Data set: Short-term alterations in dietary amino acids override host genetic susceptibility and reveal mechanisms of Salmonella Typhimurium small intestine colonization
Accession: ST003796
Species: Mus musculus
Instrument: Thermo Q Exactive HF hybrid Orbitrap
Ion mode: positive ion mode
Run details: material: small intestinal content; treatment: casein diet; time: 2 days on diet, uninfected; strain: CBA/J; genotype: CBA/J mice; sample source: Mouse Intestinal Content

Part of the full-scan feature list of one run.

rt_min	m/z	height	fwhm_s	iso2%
5.32	202.118	5.3e5	3	-
5.33	152.057	2.6e6	5	-
5.33	306.081	1.8e6	5	-
5.33	601.297	1.1e6	6	-
5.33	599.339	1.1e6	11	-
5.33	247.176	6.1e5	4	-
5.33	427.253	5.8e5	2	-
5.33	462.237	5.6e5	4	-
5.33	411.221	5.3e5	8	-
5.33	332.218	1.6e6	9	-
5.33	530.318	5.7e5	4	-
5.34	416.250	9.9e5	4	-
5.35	389.239	1.4e6	9	-
5.35	296.158	1.0e6	4	-
5.35	274.176	2.6e6	4	-
5.35	264.144	2.1e6	5	-
5.35	310.173	5.9e5	3	-
5.35	464.250	5.4e5	4	-
5.36	430.266	6.8e5	7	-
5.36	288.192	2.1e6	4	-
5.36	449.239	9.6e5	4	-
5.37	281.149	4.1e6	3	-
5.37	599.316	1.7e6	3	-
5.37	396.213	1.5e6	4	-
5.37	312.191	1.5e6	8	-
5.37	202.119	6.3e5	6	-
5.37	796.492	6.2e5	3	-
5.37	391.201	7.4e5	4	-
5.37	383.229	5.5e5	4	-
5.38	84.912	1.6e6	4	-
5.38	326.147	7.6e5	2	-
5.38	86.909	7.2e5	4	-
5.39	615.290	2.2e6	2	-
5.39	241.095	1.5e6	5	-
5.39	312.132	1.3e6	2	-
5.39	383.169	5.7e5	2	-
5.39	370.174	5.6e5	2	-
5.39	322.055	1.1e6	2	6
5.39	350.174	1.1e6	4	-
5.39	74.096	2.9e6	10	-
5.39	247.111	7.9e5	5	-
5.41	663.290	6.2e5	4	7
5.42	122.924	1.3e6	1	-
5.43	248.149	3.1e6	4	-
5.43	122.924	3.9e6	1	-
5.43	208.014	7.7e5	8	-
5.44	442.266	6.6e5	6	-
5.44	237.123	1.9e6	4	-
5.44	279.051	9.5e5	5	14
5.45	206.886	2.3e6	1	-
5.46	118.086	3.0e6	1	-
5.46	260.053	1.2e6	8	7
5.47	156.042	3.6e6	1	-
5.49	626.692	1.1e6	4	-
5.50	124.923	2.8e6	2	-
5.50	458.769	3.2e6	4	42
5.50	542.731	2.5e6	4	50
5.50	374.808	2.1e6	4	-
5.50	794.615	7.5e5	4	71
5.50	376.806	6.4e5	4	-
5.50	710.653	8.8e5	5	-
5.50	628.690	6.6e5	4	-
5.50	712.651	6.6e5	4	-
5.51	133.032	2.5e6	1	-
5.51	398.168	6.7e5	4	-
5.51	192.123	1.1e6	4	-
5.52	144.102	5.8e5	6	-
5.53	360.212	1.8e6	6	-
5.53	477.854	6.8e5	3	-
5.53	393.892	1.8e6	2	27
5.53	390.186	6.6e5	6	-
5.54	309.931	2.0e6	2	22
5.54	118.080	1.8e6	1	-
5.54	382.197	7.4e5	6	-
5.54	645.776	6.2e5	3	-
5.54	157.039	7.4e5	4	-
5.55	357.082	7.6e5	3	-
5.55	590.185	6.2e5	3	-
5.56	102.055	1.2e6	5	-
5.56	343.049	9.8e5	3	-
5.56	496.938	7.3e5	3	-
5.57	552.230	9.0e5	5	-
5.57	412.976	1.3e6	4	-
5.57	120.093	1.1e6	6	-
5.57	87.027	5.5e5	4	-
5.58	117.762	2.3e6	6	-
5.58	118.412	2.1e6	6	-
5.58	135.027	1.1e6	5	-
5.58	118.413	7.3e5	6	-
5.58	117.760	8.1e5	6	-
5.58	151.058	6.6e5	5	-
5.59	162.124	6.5e5	7	-
5.59	419.250	6.3e5	5	-
5.59	635.339	6.7e5	9	-
5.61	257.147	2.9e6	3	-
5.62	74.096	2.4e6	3	-
5.63	389.239	1.6e6	5	-
5.63	140.068	1.6e6	5	-
5.63	632.277	8.4e5	4	-
5.64	106.086	8.6e5	3	-
5.64	298.116	1.7e6	3	-
5.64	262.118	5.7e5	4	-
5.64	382.245	5.4e5	6	-
5.64	74.096	2.9e6	5	-
5.64	312.132	2.1e6	3	6
5.64	342.142	1.7e6	3	8
5.64	324.132	1.5e6	3	8
5.64	427.195	1.1e6	3	-
5.64	332.218	9.0e5	5	-
5.65	271.105	1.6e6	3	8
5.66	162.076	1.6e6	1	-
5.66	441.210	8.1e5	3	-
5.67	373.244	8.6e5	4	-
5.67	383.169	7.1e5	4	-
5.67	444.281	6.4e5	6	-
5.67	227.079	5.9e5	3	-
5.67	376.186	5.8e5	5	-
5.67	370.174	5.4e5	3	-
5.67	171.169	2.5e6	1	-
5.67	304.186	2.2e6	5	-
5.68	223.108	1.8e6	4	-
5.68	431.250	9.3e5	6	-
5.68	359.228	7.9e5	6	-
5.68	417.234	6.6e5	6	-
5.68	300.191	6.2e5	4	-
5.68	383.228	1.4e6	4	-
5.68	403.255	1.2e6	4	-
5.68	486.292	5.6e5	7	-
5.68	331.197	5.3e5	4	-
5.69	345.213	1.6e6	4	-
5.69	318.202	1.1e6	4	-
5.69	346.197	1.0e6	6	-
5.69	371.228	8.2e5	4	-
5.69	394.197	7.1e5	4	-
5.69	357.213	6.3e5	5	-
5.69	120.081	6.1e5	11	-
5.69	318.148	5.8e5	5	-
5.69	162.076	2.6e6	2	-
5.69	165.131	2.5e6	1	-
5.69	243.038	8.9e5	6	-
5.70	274.176	2.0e6	9	-
5.70	119.090	2.3e6	2	-
5.70	286.176	2.2e6	11	-
5.70	87.044	1.1e6	4	-
5.70	657.308	1.1e6	4	-
5.70	533.325	9.8e5	8	-
5.70	615.288	9.1e5	7	-
5.70	378.169	7.8e5	4	-
5.70	143.118	6.4e5	5	-
5.70	498.288	6.2e5	7	-
5.70	423.197	5.8e5	4	-
5.71	351.176	1.0e6	4	-
5.71	86.060	9.1e5	4	-
5.71	443.250	6.4e5	4	-
5.71	358.197	1.2e6	6	-
5.71	262.128	6.1e5	4	-
5.71	173.173	2.8e6	4	-
5.71	172.166	1.5e6	4	-
5.71	260.160	1.4e6	9	-
5.71	316.186	1.4e6	6	-
5.71	497.133	1.4e6	4	-
5.71	266.134	8.7e5	4	-
5.71	544.311	7.6e5	5	-
5.71	312.191	7.6e5	5	-
5.71	419.177	5.4e5	4	-
5.72	221.095	3.6e6	5	-
5.72	205.100	3.1e6	4	6
5.72	205.082	1.1e6	4	-
5.72	206.048	7.5e5	4	-
5.72	310.160	6.7e5	3	28
5.72	84.045	6.0e5	2	-
5.72	271.140	2.5e6	4	-
5.72	272.160	2.5e6	4	-
5.72	215.139	1.7e6	6	-
5.72	362.155	1.6e6	4	-
5.72	408.143	6.9e5	5	-
5.72	381.186	6.9e5	5	-
5.72	111.148	6.7e5	3	-
5.73	578.230	2.2e6	3	-
5.73	241.082	1.5e6	4	-
5.73	170.603	1.0e6	4	-
5.73	171.738	9.6e5	4	-
5.73	295.129	8.8e5	4	-
5.73	249.108	8.4e5	4	-
5.73	871.366	6.2e5	4	-
5.73	163.109	5.5e5	3	-
5.73	213.087	5.3e5	4	-
5.73	74.096	2.9e6	2	-
5.73	447.208	2.6e6	4	-
5.73	243.134	2.6e6	4	-
5.73	229.155	9.5e5	4	-
5.73	262.148	9.3e5	5	-
5.73	102.091	6.6e5	11	-
5.73	294.118	5.3e5	4	-
5.74	130.050	1.0e6	5	-
5.74	267.134	2.3e6	5	-
5.74	661.267	1.6e6	4	10
5.74	297.048	9.9e5	6	-
5.74	879.481	8.1e5	8	-
5.75	153.158	2.5e6	1	-
